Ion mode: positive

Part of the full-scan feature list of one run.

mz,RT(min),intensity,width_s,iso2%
201.010,6.37,8.1e0,5,-
806.191,6.37,6.1e0,4,-
874.178,6.38,1.8e1,5,-
100.509,6.38,1.6e1,20,-
102.505,6.38,3.0e0,3,-
660.095,6.38,3.0e0,3,-
109.022,6.39,3.0e0,8,-
115.974,6.40,1.0e1,5,-
281.230,6.41,9.1e0,3,-
779.245,6.42,1.2e1,4,-
100.013,6.42,8.1e0,3,-
154.991,6.44,1.6e1,5,-
775.204,6.44,3.0e0,4,-
182.977,6.45,1.2e1,6,-
802.213,6.45,1.0e1,4,-
419.104,6.46,2.6e1,5,-
101.009,6.46,2.0e0,4,-
143.963,6.47,1.1e1,6,-
137.989,6.47,5.1e0,4,-
115.967,6.48,1.4e1,5,-
102.014,6.48,1.0e1,3,-
114.971,6.49,9.9e0,5,-
894.801,6.49,2.0e0,3,-
140.963,6.51,1.0e1,4,-
828.070,6.51,2.0e0,3,-
113.014,6.52,7.1e0,5,-
112.517,6.54,7.1e0,4,-
142.960,6.55,5.1e0,3,-
159.968,6.55,1.2e1,4,-
184.987,6.55,8.1e0,3,-
187.966,6.56,7.1e0,3,-
100.013,6.56,3.0e0,4,-
143.962,6.57,9.1e0,2,-
170.979,6.57,3.0e0,3,-
111.985,6.58,2.6e1,16,-
115.962,6.58,1.3e1,7,-
110.523,6.58,3.0e0,5,-
243.871,6.58,3.0e0,4,-
172.000,6.59,2.0e1,6,-
112.964,6.59,1.4e1,3,-
729.377,6.59,8.1e0,4,-
111.523,6.59,7.1e0,8,-
112.018,6.60,3.2e1,9,-
258.895,6.62,7.1e0,3,-
137.972,6.62,6.1e0,3,-
236.942,6.62,6.1e0,4,-
117.930,6.62,6.1e0,4,-
153.140,6.62,3.0e0,4,-
202.945,6.62,2.0e0,3,-
105.968,6.62,2.0e0,4,-
102.093,6.64,6.1e0,4,-
151.975,6.64,4.1e0,5,-
124.951,6.64,3.0e0,3,-
126.962,6.66,6.1e0,4,-
114.969,6.67,1.2e1,8,-
145.927,6.70,1.0e1,7,-
147.971,6.70,5.2e0,4,-
647.281,6.71,5.1e0,4,-
169.977,6.71,2.1e1,8,-
158.010,6.71,1.2e1,3,-
102.088,6.71,6.1e0,4,-
223.985,6.71,5.1e0,3,-
169.983,6.73,1.9e1,5,-
102.513,6.73,2.0e0,4,-
241.889,6.74,1.3e1,4,-
258.894,6.74,1.1e1,5,-
100.507,6.75,1.1e1,4,-
113.013,6.76,8.1e0,4,-
129.958,6.76,4.1e0,5,-
116.981,6.76,3.0e0,4,-
838.287,6.76,3.0e0,2,-
111.982,6.77,2.3e1,7,-
171.992,6.78,1.6e1,3,-
236.949,6.78,8.1e0,4,-
201.014,6.79,6.1e0,4,-
241.883,6.80,1.4e1,3,-
159.966,6.81,1.7e1,11,-
114.973,6.81,1.6e1,4,-
194.115,6.82,3.0e0,4,-
185.986,6.82,4.1e0,4,-
246.936,6.83,4.1e0,4,-
130.011,6.84,7.2e0,5,-
117.938,6.85,1.3e1,8,-
102.093,6.85,1.2e1,4,-
142.969,6.86,8.1e0,3,-
100.013,6.86,5.1e0,4,-
115.965,6.87,1.8e1,13,-
112.520,6.87,8.1e0,5,-
149.948,6.87,8.1e0,5,-
116.980,6.87,3.0e0,3,-
112.018,6.87,3.5e1,9,-
184.989,6.87,1.1e1,4,-
199.986,6.87,7.1e0,4,-
109.027,6.87,3.0e0,3,-
169.981,6.89,1.5e1,6,-
102.135,6.89,4.1e0,4,-
408.787,6.90,3.0e0,3,-
1691.258,6.90,2.0e0,4,-
113.019,6.92,7.1e0,5,-
102.008,6.92,6.1e0,7,-
